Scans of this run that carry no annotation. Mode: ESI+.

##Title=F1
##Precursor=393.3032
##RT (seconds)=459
#m/e	Int. (%)
85.066	1
91.054	1
111.021	1
111.043	2
121.109	1
122.031	1
132.097	1
137.059	1
149.137	1
151.098	1
195.117	1
201.028	1
207.105	1
209.071	1
246.045	1
254.072	1
255.166	1
292.697	1
294.217	1
303.160	1
305.198	1
305.250	3
327.139	1
327.237	2
337.105	3
364.139	1
368.002	1
377.322	1
378.341	1
387.248	1
388.010	1
391.171	1
391.265	2
391.325	18
391.395	1
393.304	100

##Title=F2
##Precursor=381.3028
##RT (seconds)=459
#m/e	Int. (%)
87.045	9
109.104	7
110.101	7
116.985	7
127.103	6
149.138	7
153.023	11
155.026	6
156.999	6
157.018	7
174.993	7
181.976	5
192.003	6
201.029	8
207.126	5
211.096	6
213.047	7
219.193	7
220.044	5
229.136	9
233.109	7
259.095	7
269.146	6
319.341	5
339.166	8
339.193	6
340.198	10
341.181	8
343.321	6
357.198	5
359.191	5
363.277	5
376.732	5
379.196	6
379.252	12
381.305	100

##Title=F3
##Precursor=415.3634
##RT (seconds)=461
#m/e	Int. (%)
86.091	7
98.984	6
107.090	5
109.067	5
123.083	7
125.133	3
132.996	6
141.171	5
149.066	5
151.079	100
169.193	6
177.091	7
191.106	12
199.063	5
207.138	7
208.028	4
221.082	6
259.244	4
263.272	3
282.985	4
283.346	5
317.234	6
327.180	3
327.222	7
328.113	5
337.319	5
339.181	4
339.296	4
341.684	5
348.805	4
357.824	6
364.252	4
366.973	8
411.031	3
413.156	5
413.336	7

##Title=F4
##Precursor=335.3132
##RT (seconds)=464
#m/e	Int. (%)
138.087	11
139.092	16
147.090	7
175.122	8
179.174	8
188.117	5
192.128	6
195.139	5
211.127	6
249.221	5
251.005	6
297.903	5
317.302	17
318.302	22
326.901	6
333.179	6
335.312	100

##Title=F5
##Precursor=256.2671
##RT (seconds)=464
#m/e	Int. (%)
81.067	8
85.031	10
120.990	8
144.105	6
168.215	12
173.103	5
181.093	7
185.124	7
187.172	7
195.141	8
213.152	10
215.096	6
238.257	8
256.268	100

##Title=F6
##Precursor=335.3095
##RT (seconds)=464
#m/e	Int. (%)
121.077	4
129.096	2
138.081	3
138.105	2
139.090	12
148.087	2
150.064	4
151.093	7
153.092	2
181.936	3
221.165	2
241.270	2
246.106	2
247.218	2
259.104	2
261.237	3
263.216	2
274.259	2
275.256	2
277.217	2
282.117	3
282.162	2
317.302	13
317.997	2
318.304	4
319.307	2
319.975	2
335.310	100

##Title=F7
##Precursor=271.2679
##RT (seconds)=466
#m/e	Int. (%)
80.949	57
85.102	50
103.075	100
131.106	55
147.080	62
197.941	88
224.170	88
230.142	48
230.165	57
231.071	67
231.134	60
244.058	79
252.126	55
254.253	50

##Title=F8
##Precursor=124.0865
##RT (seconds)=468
#m/e	Int. (%)
83.056	2
84.056	1
107.064	2
116.977	1
124.088	100

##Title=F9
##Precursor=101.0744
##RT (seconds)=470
#m/e	Int. (%)
83.085	5
84.092	6
89.005	6
101.073	100

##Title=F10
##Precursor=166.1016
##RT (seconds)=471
#m/e	Int. (%)
83.065	5
84.047	3
109.074	3
120.085	3
121.086	2
124.089	52
125.076	12
125.993	3
137.073	2
148.056	4
148.089	6
149.028	3
149.073	5
150.073	2
151.021	4
166.099	100

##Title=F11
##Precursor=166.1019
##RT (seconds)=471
#m/e	Int. (%)
81.042	2
83.060	2
85.041	2
95.058	2
107.058	2
124.089	55
125.084	3
126.066	2
148.087	5
149.045	2
149.073	4
166.100	100

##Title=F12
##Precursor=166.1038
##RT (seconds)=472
#m/e	Int. (%)
81.044	2
84.047	11
107.061	3
122.080	6
124.090	75
125.076	11
125.091	15
148.085	6
150.068	3
166.100	100

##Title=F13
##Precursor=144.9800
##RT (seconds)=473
#m/e	Int. (%)
85.043	19
103.051	12
104.046	12
108.948	6
117.985	7
119.979	7
121.926	7
121.968	100
127.040	10
131.963	12

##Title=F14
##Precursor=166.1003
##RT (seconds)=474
#m/e	Int. (%)
81.044	7
107.063	4
107.970	3
124.088	71
125.080	13
148.087	11
149.096	5
166.100	100

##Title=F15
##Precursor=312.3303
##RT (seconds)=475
#m/e	Int. (%)
88.079	11
95.018	6
97.099	4
119.092	4
121.109	5
123.118	5
149.060	6
160.965	4
168.038	3
169.126	7
216.078	4
228.096	6
235.142	8
244.018	6
251.098	6
256.046	4
265.254	5
270.252	5
270.286	20
271.164	4
272.120	4
272.149	8
285.897	6
293.119	4
295.167	5
312.332	100

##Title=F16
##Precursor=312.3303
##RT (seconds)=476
#m/e	Int. (%)
80.947	6
83.083	5
105.023	6
123.078	7
135.118	5
149.061	35
149.137	6
151.012	4
172.037	6
175.036	4
193.094	4
235.115	6
242.858	5
244.102	4
244.814	5
247.245	7
256.925	7
259.137	5
262.232	4
267.143	7
270.106	7
270.281	7
279.231	5
283.170	6
295.080	5
312.333	100

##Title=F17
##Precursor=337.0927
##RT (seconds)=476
#m/e	Int. (%)
80.950	10
98.079	12
116.942	10
122.084	13
133.016	14
135.002	17
139.077	10
140.957	10
146.040	16
151.014	11
177.093	10
177.137	13
191.134	8
196.956	8
223.238	8
223.743	8
260.863	9
269.884	13
278.138	8
304.290	8
317.259	8
317.299	84
318.308	21
319.308	14
335.308	100

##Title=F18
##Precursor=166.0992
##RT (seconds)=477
#m/e	Int. (%)
81.042	6
84.048	3
107.067	2
120.061	2
122.122	2
124.060	1
124.090	44
125.052	2
125.072	2
125.089	7
148.087	5
149.067	2
166.100	100

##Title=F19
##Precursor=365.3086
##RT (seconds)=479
#m/e	Int. (%)
145.028	46
149.063	26
156.092	29
158.942	39
158.969	23
184.895	100
205.084	33
226.955	29
226.996	25
243.107	45
244.106	28
253.927	26
259.073	26
298.134	29
320.870	30
324.186	30
338.242	36
349.220	41
363.273	26
365.305	96

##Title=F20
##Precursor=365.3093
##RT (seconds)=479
#m/e	Int. (%)
81.067	13
87.980	20
90.979	99
117.098	17
121.098	11
123.080	20
139.103	21
141.069	16
144.946	13
149.134	17
170.030	11
177.125	12
193.050	13
209.111	26
226.951	42
231.008	15
243.102	12
253.104	14
259.937	17
295.149	16
298.982	14
304.197	23
307.149	13
337.212	12
346.037	16
357.305	16
363.105	13
363.188	17
363.256	22
363.285	13
365.307	100

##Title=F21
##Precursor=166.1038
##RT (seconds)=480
#m/e	Int. (%)
80.950	4
84.045	4
85.031	3
108.067	5
124.089	80
125.082	9
148.083	13
166.100	100

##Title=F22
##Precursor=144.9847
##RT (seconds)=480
#m/e	Int. (%)
80.939	9
85.040	11
104.048	26
116.110	11
121.969	100
123.965	16
131.962	19
144.983	22

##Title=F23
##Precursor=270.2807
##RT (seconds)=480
#m/e	Int. (%)
135.009	5
148.092	6
158.077	7
172.087	9
173.083	6
176.993	8
188.108	5
210.092	10
217.159	5
228.154	6
230.141	16
231.114	5
252.117	5
254.118	5
254.255	6
270.283	100

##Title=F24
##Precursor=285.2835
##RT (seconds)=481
#m/e	Int. (%)
80.941	8
89.060	14
97.100	8
99.118	8
103.080	14
104.079	6
121.104	10
139.136	8
148.939	5
148.972	6
149.140	6
150.134	10
152.004	6
163.152	6
169.034	7
181.160	6
182.164	6
188.982	7
208.023	8
210.084	5
218.190	5
247.134	7
266.258	8
285.282	100

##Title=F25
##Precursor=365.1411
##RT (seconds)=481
#m/e	Int. (%)
75.045	4
85.103	4
123.113	4
158.956	4
168.041	3
169.036	5
182.905	5
217.127	3
226.955	6
237.195	3
238.115	3
245.116	3
253.042	4
291.132	3
293.083	4
319.155	5
346.277	2
349.263	2
363.159	5
363.187	6
365.142	100

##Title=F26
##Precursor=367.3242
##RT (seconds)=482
#m/e	Int. (%)
82.946	2
95.046	3
105.035	4
121.027	2
137.055	2
145.975	2
146.030	1
148.013	3
149.136	2
165.053	2
169.037	2
184.892	5
186.889	2
198.064	2
205.079	2
230.892	3
243.214	3
249.149	2
252.875	2
253.137	1
254.132	2
270.889	2
279.182	2
287.288	2
299.059	1
299.183	2
307.045	2
307.267	2
313.187	2
339.985	2
362.952	2
363.002	2
365.056	2
365.139	33
365.200	4
367.322	100

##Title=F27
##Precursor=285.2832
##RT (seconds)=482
#m/e	Int. (%)
81.069	8
85.103	8
89.060	5
90.981	5
93.071	8
95.088	9
111.087	5
111.122	5
123.084	7
132.057	8
157.956	5
170.033	5
173.099	7
187.151	6
188.173	5
191.164	8
199.090	10
199.168	6
216.140	6
221.117	7
227.135	5
235.903	9
247.249	7
249.152	5
251.136	6
261.898	4
266.215	8
268.304	9
285.282	100

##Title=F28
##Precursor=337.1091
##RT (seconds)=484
#m/e	Int. (%)
121.079	1
122.086	1
138.083	1
145.061	1
148.099	2
183.033	1
205.176	1
246.216	1
251.135	1
254.146	1
255.162	1
262.153	1
264.991	1
273.145	1
276.162	1
279.103	1
293.148	1
295.221	1
298.318	1
317.297	9
318.254	1
318.298	1
319.299	2
333.282	1
334.148	1
334.307	1
335.171	1
335.310	11
337.109	100

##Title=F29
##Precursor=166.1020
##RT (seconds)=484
#m/e	Int. (%)
80.951	3
81.050	3
84.045	5
108.052	3
124.090	57
125.071	2
125.086	3
149.074	2
166.101	100

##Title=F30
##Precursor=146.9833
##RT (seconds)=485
#m/e	Int. (%)
87.024	9
121.969	6
123.966	100
130.089	8
146.984	34

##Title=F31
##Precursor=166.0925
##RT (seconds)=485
#m/e	Int. (%)
107.065	6
123.096	4
124.090	100
126.067	3
148.065	3

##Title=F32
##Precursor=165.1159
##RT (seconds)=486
#m/e	Int. (%)
81.046	4
83.062	4
123.083	12
124.089	100
125.076	7
137.070	4
148.033	6
148.087	11
157.837	9
165.116	45

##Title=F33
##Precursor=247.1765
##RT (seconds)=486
#m/e	Int. (%)
88.077	5
107.967	6
117.978	6
124.089	100
164.856	9
165.121	5
189.115	5
205.114	4
206.140	7
207.138	6
208.108	5
218.082	6

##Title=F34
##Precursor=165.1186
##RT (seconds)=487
#m/e	Int. (%)
83.067	8
107.062	9
124.053	8
124.091	100
125.089	5
136.053	4
148.089	32

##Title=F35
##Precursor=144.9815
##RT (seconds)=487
#m/e	Int. (%)
85.042	10
87.019	5
104.048	13
121.969	100
123.965	7
144.985	23

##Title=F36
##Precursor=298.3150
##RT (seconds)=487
#m/e	Int. (%)
121.108	7
133.090	6
137.137	8
174.053	6
182.901	12
184.888	15
185.072	7
185.889	8
186.224	6
186.889	4
201.118	5
213.955	6
251.917	7
252.880	6
256.970	6
257.146	5
298.315	100

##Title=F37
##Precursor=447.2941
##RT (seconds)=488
#m/e	Int. (%)
90.976	10
93.067	11
123.111	6
128.955	10
150.140	12
158.965	9
162.022	6
162.065	11
170.044	10
187.037	41
188.044	16
215.183	9
222.121	8
228.069	8
253.931	8
265.934	8
275.182	6
293.215	6
307.299	8
373.145	7
374.958	8
385.868	5
389.169	6
400.682	7
400.977	8
401.033	6
402.260	6
404.913	5
405.197	6
444.382	6
445.238	52
445.289	10
445.341	13
447.295	100

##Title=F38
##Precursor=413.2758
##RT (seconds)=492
#m/e	Int. (%)
107.967	6
109.102	11
111.080	7
123.084	8
132.093	7
189.024	7
226.957	9
227.023	6
240.204	8
276.000	9
291.166	6
301.134	6
301.157	6
313.272	7
318.253	6
328.930	8
344.878	11
345.211	6
346.777	8
355.213	7
376.261	6
395.093	7
395.291	6
411.201	10
411.369	9
411.471	6
413.274	100

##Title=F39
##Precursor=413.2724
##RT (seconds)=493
#m/e	Int. (%)
90.980	4
105.071	6
109.081	3
109.103	17
110.108	5
146.033	7
147.017	3
184.887	7
189.115	5
209.162	4
216.925	3
226.961	4
230.058	8
268.097	3
287.008	4
294.887	3
301.145	24
301.190	4
304.811	4
320.104	4
350.971	4
361.241	4
367.256	4
386.320	5
395.267	5
397.342	4
406.354	6
411.215	4
413.275	100

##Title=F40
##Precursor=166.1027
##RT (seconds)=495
#m/e	Int. (%)
84.045	3
123.097	3
124.090	94
125.074	8
125.091	5
126.081	5
148.088	8
151.014	3
152.086	4
166.101	100

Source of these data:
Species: Homo sapiens
Acquired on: impact
Time: day 12
Extract: ethanol-water (9:1)
Clinical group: healthy
Method: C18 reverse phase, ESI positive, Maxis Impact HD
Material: feces
Title: Malawi Legume Study
Tags: Stool, metabolomics
MassIVE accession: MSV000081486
